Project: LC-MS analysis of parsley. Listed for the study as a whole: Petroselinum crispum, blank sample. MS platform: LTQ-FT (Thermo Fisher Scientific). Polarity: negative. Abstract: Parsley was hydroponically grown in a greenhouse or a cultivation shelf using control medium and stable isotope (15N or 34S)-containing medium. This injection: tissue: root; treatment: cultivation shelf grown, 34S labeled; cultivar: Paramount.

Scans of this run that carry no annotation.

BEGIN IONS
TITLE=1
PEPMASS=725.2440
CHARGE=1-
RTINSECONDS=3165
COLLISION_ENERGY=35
223.0820 5
247.0516 4
327.1378 8
339.1825 7
367.2125 100
END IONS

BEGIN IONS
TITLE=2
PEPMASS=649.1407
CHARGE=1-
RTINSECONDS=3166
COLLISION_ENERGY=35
313.1366 8
455.4596 5
473.3100 100
587.4273 6
589.3455 12
605.2834 8
631.4985 19
END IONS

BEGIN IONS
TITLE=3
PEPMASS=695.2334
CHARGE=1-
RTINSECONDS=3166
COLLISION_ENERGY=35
327.1996 8
337.1679 100
338.1334 20
339.1911 8
END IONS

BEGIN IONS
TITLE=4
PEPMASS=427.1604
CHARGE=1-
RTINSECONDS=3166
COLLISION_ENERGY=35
192.9141 5
208.1236 24
223.0783 100
271.2154 4
381.1816 10
382.9420 10
409.2463 13
END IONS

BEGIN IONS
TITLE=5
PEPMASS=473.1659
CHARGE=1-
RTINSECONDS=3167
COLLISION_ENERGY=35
223.0804 10
268.0581 39
269.1150 100
270.0930 6
311.1032 5
376.3513 5
381.3757 4
413.2153 7
415.1797 4
427.2037 11
END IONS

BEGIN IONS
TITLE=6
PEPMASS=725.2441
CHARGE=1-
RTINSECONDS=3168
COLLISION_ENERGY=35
205.0730 4
222.9505 6
327.1706 9
339.2068 9
367.1643 100
END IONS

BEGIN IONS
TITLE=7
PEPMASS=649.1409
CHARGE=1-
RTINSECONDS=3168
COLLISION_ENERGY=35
313.2168 6
455.4012 8
473.4365 100
587.4160 5
589.2006 14
605.2139 15
607.2221 4
631.3167 17
END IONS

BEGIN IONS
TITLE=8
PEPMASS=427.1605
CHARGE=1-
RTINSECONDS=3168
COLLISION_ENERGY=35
193.1430 5
208.1235 17
223.0833 100
367.1397 6
369.2957 4
381.1863 8
383.2179 14
409.3127 8
410.4153 5
END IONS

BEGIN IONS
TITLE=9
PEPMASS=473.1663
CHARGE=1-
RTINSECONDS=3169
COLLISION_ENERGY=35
223.1730 8
249.0363 5
268.0385 42
269.1766 100
293.3002 7
413.0211 25
429.3768 11
455.4186 5
END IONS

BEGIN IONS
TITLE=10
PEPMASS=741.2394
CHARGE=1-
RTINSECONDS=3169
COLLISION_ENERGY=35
308.1804 16
369.1439 12
399.3605 9
403.2737 14
405.2507 34
565.2656 9
574.2380 8
579.4489 17
622.4355 13
623.2117 10
653.3584 8
655.0127 10
681.4377 8
694.7321 9
696.8603 31
697.4645 100
722.4432 9
723.3977 51
END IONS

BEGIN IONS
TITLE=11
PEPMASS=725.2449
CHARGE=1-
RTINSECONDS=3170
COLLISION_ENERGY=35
205.1393 5
222.9971 8
309.2638 4
327.2701 7
339.2371 5
367.1277 100
515.2505 7
END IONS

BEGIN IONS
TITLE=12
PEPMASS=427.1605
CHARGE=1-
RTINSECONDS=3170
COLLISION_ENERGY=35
192.9905 8
208.1229 12
223.1517 100
365.2548 4
381.1841 8
383.2036 6
END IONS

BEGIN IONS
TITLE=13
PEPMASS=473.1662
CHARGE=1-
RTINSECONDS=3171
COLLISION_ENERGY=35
223.0277 10
268.1012 39
269.1646 100
270.1194 9
311.1932 8
323.3083 6
343.3733 7
377.1401 5
413.2656 19
414.1562 6
429.0259 7
454.6530 11
END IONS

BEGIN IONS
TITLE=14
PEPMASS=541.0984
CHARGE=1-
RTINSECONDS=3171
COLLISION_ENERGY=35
379.1925 100
495.2967 4
END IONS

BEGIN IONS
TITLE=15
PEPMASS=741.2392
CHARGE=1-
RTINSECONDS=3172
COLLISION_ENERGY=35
270.2101 10
325.7443 13
369.4199 13
404.2477 12
405.2493 49
417.3475 15
485.3676 13
545.1724 12
565.2849 14
567.4332 12
605.2216 15
618.3629 10
623.4041 16
665.1125 10
697.2571 100
709.5817 10
711.4061 14
723.3457 66
END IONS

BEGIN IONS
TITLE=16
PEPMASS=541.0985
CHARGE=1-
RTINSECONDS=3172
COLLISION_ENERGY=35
299.3159 5
305.2004 5
343.0388 7
361.4197 6
379.1552 100
497.3223 5
END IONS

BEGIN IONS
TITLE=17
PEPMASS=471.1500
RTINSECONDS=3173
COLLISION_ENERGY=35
209.0283 11
288.2135 24
320.9633 13
341.2820 19
343.0789 78
347.3618 21
351.2175 26
357.4130 11
383.2386 17
386.9134 22
391.2312 26
408.2873 34
425.0896 100
426.3604 18
427.3866 14
435.2370 26
453.3839 71
462.3546 14
END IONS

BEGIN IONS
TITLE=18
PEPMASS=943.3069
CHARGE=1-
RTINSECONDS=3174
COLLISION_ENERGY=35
306.1755 15
308.0892 68
585.4813 21
599.8149 17
652.1481 17
689.5712 36
801.3865 18
819.6570 15
846.0231 31
895.2684 69
897.9369 40
899.3990 79
900.6204 17
911.7580 24
913.0468 49
921.0015 26
924.7206 19
925.4355 100
END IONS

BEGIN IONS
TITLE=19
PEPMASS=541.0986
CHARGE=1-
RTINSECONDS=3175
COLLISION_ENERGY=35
379.1533 100
450.2732 5
497.5323 5
END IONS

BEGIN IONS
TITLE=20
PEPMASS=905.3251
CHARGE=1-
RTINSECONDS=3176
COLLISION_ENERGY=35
272.1750 11
308.0789 28
359.2037 8
545.1945 10
596.4301 9
598.3571 9
600.2010 21
614.2349 9
632.2274 100
647.2338 5
709.4006 5
758.3571 5
775.4487 8
776.4149 58
860.8723 6
873.2960 10
875.3812 8
887.2232 50
END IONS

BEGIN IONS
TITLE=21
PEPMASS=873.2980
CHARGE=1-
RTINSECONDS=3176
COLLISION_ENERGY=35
254.1760 6
272.1449 18
306.1879 5
308.1420 15
422.3967 9
564.2776 40
565.4106 10
566.3711 9
582.2623 6
600.2294 100
601.3229 20
726.4106 6
729.3762 10
744.2472 73
745.2908 21
829.3698 10
855.3185 59
856.4127 19
END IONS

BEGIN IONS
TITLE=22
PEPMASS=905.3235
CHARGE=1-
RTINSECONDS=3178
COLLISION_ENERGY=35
272.1866 7
308.1677 26
545.1398 5
596.2172 8
598.3130 5
600.3154 13
632.1923 100
775.3838 4
776.3331 53
861.4623 6
873.3505 7
875.1990 11
886.7128 12
887.4250 35
END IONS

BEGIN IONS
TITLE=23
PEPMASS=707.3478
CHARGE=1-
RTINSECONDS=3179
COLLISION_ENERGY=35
457.4687 15
495.4653 25
531.4405 100
633.5507 11
671.4590 7
689.4061 59
END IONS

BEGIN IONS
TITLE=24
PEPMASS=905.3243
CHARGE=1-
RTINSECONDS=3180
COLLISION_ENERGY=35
254.0724 9
272.0267 15
308.1478 29
323.2656 7
596.1622 17
600.1939 26
614.3593 11
631.7604 46
632.4269 100
709.3001 13
758.3330 8
775.6143 22
776.4348 70
843.3279 7
873.0934 12
873.7311 7
875.5322 11
887.2470 92
END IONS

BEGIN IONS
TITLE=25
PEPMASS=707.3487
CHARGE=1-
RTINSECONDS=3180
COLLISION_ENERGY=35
457.3585 18
495.4063 28
531.4377 100
633.4747 9
671.4103 7
689.4852 68
END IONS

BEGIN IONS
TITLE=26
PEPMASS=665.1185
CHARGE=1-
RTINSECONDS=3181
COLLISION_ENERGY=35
417.1906 4
579.2184 37
621.1598 100
END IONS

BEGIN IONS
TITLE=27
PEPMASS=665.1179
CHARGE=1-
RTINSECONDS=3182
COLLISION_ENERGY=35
579.2665 37
621.1888 100
END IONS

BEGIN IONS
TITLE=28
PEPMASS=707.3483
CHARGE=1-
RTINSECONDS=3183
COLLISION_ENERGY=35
457.4724 22
495.4647 29
531.4715 100
633.4773 8
671.3710 8
689.4103 76
END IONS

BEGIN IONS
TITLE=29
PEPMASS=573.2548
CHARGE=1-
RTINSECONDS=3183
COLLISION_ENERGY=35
172.1331 20
253.0009 18
261.2006 19
269.1367 38
285.0802 16
367.1265 46
393.9147 53
399.2732 47
432.4308 18
443.3472 39
459.4131 18
475.4821 39
493.3770 19
529.2819 83
542.5905 17
546.1285 59
554.8902 100
558.0992 30
END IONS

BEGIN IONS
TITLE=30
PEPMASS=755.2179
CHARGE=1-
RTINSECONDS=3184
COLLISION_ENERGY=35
463.0676 8
551.2208 10
557.1874 14
588.3511 8
591.3388 9
626.2414 11
641.6587 9
655.0771 11
657.1094 7
659.5322 8
674.0909 9
675.1373 10
684.5922 19
709.3458 8
711.1094 100
733.7544 18
736.3567 23
737.1211 15
END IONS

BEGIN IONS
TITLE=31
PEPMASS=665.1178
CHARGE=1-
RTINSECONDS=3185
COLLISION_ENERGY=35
579.2214 40
621.1570 100
END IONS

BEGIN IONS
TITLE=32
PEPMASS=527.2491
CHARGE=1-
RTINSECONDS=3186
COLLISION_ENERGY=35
233.1449 21
377.2869 6
395.2791 100
END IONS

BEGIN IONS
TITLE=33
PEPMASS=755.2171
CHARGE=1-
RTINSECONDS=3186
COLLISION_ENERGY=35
308.3212 33
322.3158 30
445.3109 24
514.4201 25
551.3760 45
559.4207 23
563.3644 35
605.2793 29
635.7136 55
649.5392 23
665.3754 23
669.1296 25
673.3882 27
709.1458 37
710.5219 28
711.2623 100
732.8661 67
737.4576 46
END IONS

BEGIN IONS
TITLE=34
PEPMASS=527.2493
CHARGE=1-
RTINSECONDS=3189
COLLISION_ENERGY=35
233.1846 22
377.4268 5
395.2641 100
END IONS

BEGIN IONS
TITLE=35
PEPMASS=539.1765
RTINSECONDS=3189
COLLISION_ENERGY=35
159.9740 6
203.0376 100
217.1880 5
245.1240 12
479.2100 6
495.3140 7
497.2291 31
END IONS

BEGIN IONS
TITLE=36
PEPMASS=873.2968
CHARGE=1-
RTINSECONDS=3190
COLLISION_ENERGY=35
254.0029 10
272.1979 39
306.1803 17
308.0866 31
327.2834 11
520.4580 10
564.1007 43
566.3463 37
582.2022 12
599.7868 54
600.4271 93
743.3669 20
744.2770 100
784.3326 12
828.5003 37
829.3573 82
854.6216 27
855.3310 62
END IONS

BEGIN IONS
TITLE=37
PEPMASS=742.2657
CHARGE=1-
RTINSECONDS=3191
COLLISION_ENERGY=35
254.1655 10
272.2469 8
290.1298 5
308.0960 58
315.2921 8
426.2435 7
452.1516 5
470.1855 69
488.2586 13
566.5639 6
588.1484 8
606.0711 15
624.3857 100
642.3093 19
680.0527 7
706.4016 8
723.2665 5
724.2994 25
END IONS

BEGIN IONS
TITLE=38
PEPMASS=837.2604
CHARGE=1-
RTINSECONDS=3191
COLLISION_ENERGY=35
311.0812 76
463.2286 33
495.3188 9
511.3923 30
525.2637 100
625.3957 8
639.2184 17
655.3700 7
669.2935 16
687.3235 20
807.2706 97
818.3887 9
END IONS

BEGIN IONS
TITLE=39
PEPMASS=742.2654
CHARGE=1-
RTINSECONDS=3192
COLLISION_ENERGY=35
254.0997 9
272.1428 7
290.1458 13
308.1115 83
315.1482 9
426.3247 7
470.1841 85
488.2881 11
546.2029 5
562.2981 11
588.1823 12
605.8138 9
606.4431 18
624.2220 100
642.1965 25
706.3351 14
723.4901 6
724.2204 25
END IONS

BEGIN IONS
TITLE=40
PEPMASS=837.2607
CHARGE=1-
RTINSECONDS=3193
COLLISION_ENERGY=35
311.1338 67
463.1530 26
495.3027 9
511.3614 19
525.3381 100
625.3826 5
639.2521 17
669.3430 9
687.3670 19
807.2402 88
END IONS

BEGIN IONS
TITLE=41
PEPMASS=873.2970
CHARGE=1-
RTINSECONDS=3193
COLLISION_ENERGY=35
272.1451 24
293.3251 8
306.1723 9
308.2239 17
327.3024 6
564.3114 19
566.2917 15
582.2708 8
599.0477 9
600.2897 100
726.2100 9
743.6399 16
744.4006 55
828.5342 18
829.3184 35
837.3726 5
854.2172 15
855.3655 50
END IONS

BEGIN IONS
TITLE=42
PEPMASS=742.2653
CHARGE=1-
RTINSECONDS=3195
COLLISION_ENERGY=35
254.1406 9
272.1888 8
290.1072 10
308.0721 59
315.1926 7
426.2481 13
452.2129 6
469.5259 7
470.1333 68
488.0973 10
562.2977 7
580.3658 4
588.2211 10
596.3536 4
606.2248 26
624.2360 100
642.2802 14
724.3323 18
END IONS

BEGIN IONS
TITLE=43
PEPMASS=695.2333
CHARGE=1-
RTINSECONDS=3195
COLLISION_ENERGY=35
309.1458 5
327.1805 9
337.1927 100
339.2676 8
END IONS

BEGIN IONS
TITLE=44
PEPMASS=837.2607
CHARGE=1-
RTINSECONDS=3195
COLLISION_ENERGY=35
311.1696 70
463.2551 21
495.2917 10
511.2932 18
525.2751 100
625.3651 6
639.2491 16
655.2831 7
669.2709 9
687.2999 23
807.2890 96
END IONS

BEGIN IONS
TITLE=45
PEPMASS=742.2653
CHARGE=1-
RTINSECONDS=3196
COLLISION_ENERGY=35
290.1105 10
308.0793 44
309.1248 22
315.1286 12
426.2538 12
427.3538 10
470.1845 38
471.2368 37
545.1649 25
563.3423 16
589.1133 10
607.2879 24
624.3163 17
625.2725 100
642.3826 8
643.3868 16
699.0776 13
725.2270 25
END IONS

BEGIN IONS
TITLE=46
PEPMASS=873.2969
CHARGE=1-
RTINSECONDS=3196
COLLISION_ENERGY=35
272.1180 18
306.0842 11
308.1759 17
327.1500 9
563.5048 4
564.3525 15
566.3741 20
582.0315 5
598.3972 7
600.1542 100
726.3984 6
743.5283 8
744.4037 37
828.3147 16
829.3269 38
854.2637 6
855.3527 37
END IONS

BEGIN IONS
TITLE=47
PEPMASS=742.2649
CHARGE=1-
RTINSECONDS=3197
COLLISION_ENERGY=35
290.1243 8
308.0994 51
309.1674 23
426.2357 10
427.2601 9
470.1760 30
471.1660 43
488.2570 12
545.2617 49
563.3914 23
607.2060 25
620.2670 8
624.2755 24
625.3620 100
643.3586 18
699.2842 29
707.3953 8
725.2041 36
END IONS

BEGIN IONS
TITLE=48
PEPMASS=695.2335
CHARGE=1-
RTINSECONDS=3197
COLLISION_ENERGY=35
327.2677 7
337.1664 100
339.2676 10
END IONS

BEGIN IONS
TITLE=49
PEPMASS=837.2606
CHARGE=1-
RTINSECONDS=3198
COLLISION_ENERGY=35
311.0977 61
312.2356 8
463.2065 22
464.2693 5
495.2574 9
511.2123 20
512.3161 5
525.3023 100
526.3431 26
625.3298 7
639.2966 16
655.3441 5
669.2435 6
687.3094 16
688.2677 4
807.2368 95
808.2164 33
END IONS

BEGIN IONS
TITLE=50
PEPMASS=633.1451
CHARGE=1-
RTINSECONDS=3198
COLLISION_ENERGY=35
409.2039 6
413.1424 7
417.3219 8
450.8414 10
455.3533 10
456.4890 23
474.0852 11
527.3557 6
535.3504 12
537.0931 7
543.4969 7
545.1151 6
551.8552 11
561.1301 39
587.3077 6
589.0965 100
589.7151 7
614.4002 19
END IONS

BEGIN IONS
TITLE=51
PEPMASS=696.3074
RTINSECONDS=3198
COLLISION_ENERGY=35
254.0679 14
272.1519 19
309.0692 4
327.1637 5
337.1229 100
338.1482 40
339.2711 6
550.1573 32
567.3746 9
648.1976 4
677.7479 6
678.3666 46
679.3323 30
END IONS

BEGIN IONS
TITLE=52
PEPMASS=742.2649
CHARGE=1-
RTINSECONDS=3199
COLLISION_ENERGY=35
289.9904 7
308.1409 37
309.1377 17
329.3354 7
427.2553 7
431.3002 9
470.1592 20
471.1213 36
545.2573 100
563.4138 20
589.1329 6
607.1585 12
620.3224 7
624.2338 15
625.2809 70
643.3806 8
699.3052 69
725.3754 19
END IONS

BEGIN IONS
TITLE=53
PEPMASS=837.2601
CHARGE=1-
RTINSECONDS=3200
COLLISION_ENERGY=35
311.1342 76
312.2620 9
463.2022 23
464.2749 5
495.2636 5
511.2759 15
512.3043 7
525.2473 100
526.3789 29
625.2505 5
639.2930 18
640.2775 9
655.3275 6
669.3105 10
687.3636 18
688.3012 8
807.2482 90
808.2772 38
END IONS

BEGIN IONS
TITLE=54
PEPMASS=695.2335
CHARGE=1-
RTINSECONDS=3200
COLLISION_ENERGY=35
327.1634 7
337.2222 100
339.2310 6
548.3705 5
676.3825 7
677.3396 5
END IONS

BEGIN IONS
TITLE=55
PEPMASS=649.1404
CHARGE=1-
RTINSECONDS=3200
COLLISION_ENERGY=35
313.1776 12
318.8309 8
417.1560 16
473.3704 47
479.8552 5
481.3945 4
530.1004 7
545.4597 7
567.4207 4
587.3588 5
588.0343 5
589.2975 10
602.9924 4
605.2391 100
618.2742 6
626.8530 5
631.3788 21
END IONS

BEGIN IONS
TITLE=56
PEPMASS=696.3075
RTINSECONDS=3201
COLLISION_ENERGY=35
254.1200 24
272.1418 40
327.3055 5
337.1689 100
338.2084 52
339.2553 7
532.1583 7
538.3644 8
549.7047 10
550.3284 43
567.3781 11
634.1104 6
651.3273 5
660.3279 7
665.4103 7
677.3785 6
678.3985 89
679.3564 69
END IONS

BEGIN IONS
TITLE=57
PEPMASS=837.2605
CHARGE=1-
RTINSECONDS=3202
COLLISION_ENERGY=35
311.1249 68
312.1878 9
463.1752 26
495.2385 6
511.2806 19
525.2643 100
526.3569 28
625.2811 6
639.1663 12
640.2875 6
669.3854 7
687.2844 17
688.3862 7
807.2321 81
808.3208 35
END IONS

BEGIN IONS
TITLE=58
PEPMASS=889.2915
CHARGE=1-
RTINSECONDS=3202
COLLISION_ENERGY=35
325.1779 7
327.2093 12
337.2357 23
339.1380 13
357.1649 5
369.2189 10
441.0480 7
501.1472 22
513.2158 19
531.1805 32
533.1594 6
546.3285 5
693.2889 43
695.2648 87
735.2704 7
841.0893 5
859.2841 100
871.3187 70
END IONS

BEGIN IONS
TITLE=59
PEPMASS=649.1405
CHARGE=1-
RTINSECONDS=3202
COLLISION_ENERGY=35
200.8323 6
307.1866 8
311.0891 12
313.2764 14
416.9214 13
418.0213 10
473.4709 44
479.3647 8
481.4307 25
501.4441 12
567.3074 15
571.3952 8
589.4300 13
603.4750 14
605.3437 100
628.3176 12
630.4150 6
631.2882 27
END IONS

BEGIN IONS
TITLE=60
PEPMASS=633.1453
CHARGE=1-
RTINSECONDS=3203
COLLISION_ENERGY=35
328.2983 5
397.9501 8
409.2494 6
417.0394 9
427.3073 15
448.2731 6
452.1019 5
456.3889 15
457.2454 13
469.3166 6
470.1588 14
537.0220 6
561.3802 26
573.3010 12
587.2516 9
589.1254 100
614.1060 13
615.0856 16
END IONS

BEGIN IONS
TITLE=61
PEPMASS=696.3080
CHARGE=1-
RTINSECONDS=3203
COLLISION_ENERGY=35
210.1844 5
254.0695 23
272.1234 40
337.3059 55
338.1677 33
340.2931 5
421.3318 6
538.1408 9
549.6866 13
550.3892 60
567.4489 18
642.5193 6
651.4995 8
652.4934 6
660.6489 5
661.5322 9
678.3271 100
679.4048 47
END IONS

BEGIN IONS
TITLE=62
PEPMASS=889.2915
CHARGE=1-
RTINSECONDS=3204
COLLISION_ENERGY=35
309.1622 5
325.2527 7
327.2743 11
337.2513 19
339.1488 17
355.0404 5
369.2424 5
387.2258 5
441.1648 5
501.2305 19
513.2739 18
531.1761 37
693.2519 36
695.3608 100
735.3534 8
841.1559 6
859.3315 99
871.2386 69
END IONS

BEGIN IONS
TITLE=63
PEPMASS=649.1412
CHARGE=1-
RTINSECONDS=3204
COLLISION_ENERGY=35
313.1775 16
418.2934 5
457.2704 5
473.4147 41
549.4199 5
557.4503 5
589.2955 9
605.2712 100
631.3160 17
END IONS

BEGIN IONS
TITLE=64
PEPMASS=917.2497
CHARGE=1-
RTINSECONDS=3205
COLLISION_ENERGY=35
545.2261 54
781.1718 4
887.2707 34
899.1740 100
END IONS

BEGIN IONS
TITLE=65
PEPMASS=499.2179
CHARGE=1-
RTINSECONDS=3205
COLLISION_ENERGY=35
455.3922 100
END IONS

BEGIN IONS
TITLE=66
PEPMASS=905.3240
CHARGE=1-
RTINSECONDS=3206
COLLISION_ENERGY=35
272.2389 14
306.1443 9
308.0632 20
325.2593 12
596.2318 11
597.2260 14
598.2399 9
599.3284 9
600.2183 33
601.3273 17
632.2681 100
633.3586 86
776.4002 48
777.3615 50
873.3619 12
874.3011 36
887.3102 40
888.3685 58
END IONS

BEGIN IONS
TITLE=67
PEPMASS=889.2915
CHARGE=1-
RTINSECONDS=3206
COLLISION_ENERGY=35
325.2313 7
327.2021 12
337.2386 23
339.2003 13
357.2550 5
369.2985 6
377.2528 7
397.0376 4
441.0585 5
501.1826 19
513.2884 16
531.2725 38
533.2982 4
693.2963 30
695.3505 99
735.3373 5
859.3023 100
871.2969 71
END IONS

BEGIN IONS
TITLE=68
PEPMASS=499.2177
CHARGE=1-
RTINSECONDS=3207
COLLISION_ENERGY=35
455.2827 100
END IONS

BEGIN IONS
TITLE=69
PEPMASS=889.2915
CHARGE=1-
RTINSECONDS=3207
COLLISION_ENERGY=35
309.2422 5
325.2433 6
327.1762 11
337.2682 19
339.1768 16
501.2715 18
502.3076 5
513.1907 12
531.1900 39
532.3007 9
693.2844 19
695.2573 86
696.3339 26
735.4094 6
859.2744 100
860.3235 41
871.2363 66
872.3464 27
END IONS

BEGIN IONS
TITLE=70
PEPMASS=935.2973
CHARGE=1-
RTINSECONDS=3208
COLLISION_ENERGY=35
341.1568 10
405.2955 8
506.1125 14
510.8618 9
545.2696 10
547.0811 16
565.3854 36
727.2874 15
729.4990 13
738.5187 11
739.2722 33
815.3665 16
889.0987 9
891.0823 17
899.4247 7
905.4952 10
916.6172 18
917.3362 100
END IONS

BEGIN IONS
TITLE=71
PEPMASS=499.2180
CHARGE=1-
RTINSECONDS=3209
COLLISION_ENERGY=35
454.8064 8
455.4329 100
END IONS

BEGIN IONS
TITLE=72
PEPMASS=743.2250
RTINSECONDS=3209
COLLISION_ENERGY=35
269.1203 6
308.1100 8
431.2247 7
545.2582 100
563.2242 13
566.1726 4
624.1628 6
699.2361 58
724.2225 5
END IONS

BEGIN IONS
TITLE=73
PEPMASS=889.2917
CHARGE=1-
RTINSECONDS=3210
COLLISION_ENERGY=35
325.1739 8
327.2794 9
337.1588 18
339.1378 15
369.2686 6
441.1381 7
501.2021 16
513.2477 8
531.1998 48
532.2758 8
693.2794 14
695.2409 86
696.2794 27
735.3038 6
859.3391 100
860.3247 36
871.2929 61
872.3837 25
END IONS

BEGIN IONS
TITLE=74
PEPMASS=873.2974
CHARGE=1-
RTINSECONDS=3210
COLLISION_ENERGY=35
272.1132 30
293.1479 8
306.2034 8
308.2584 53
309.1492 8
327.1456 9
564.1913 91
565.2712 29
566.3472 29
582.2147 10
600.2579 100
601.2577 25
744.2641 42
745.3321 22
829.3138 96
830.4261 96
855.1949 41
856.3480 31
END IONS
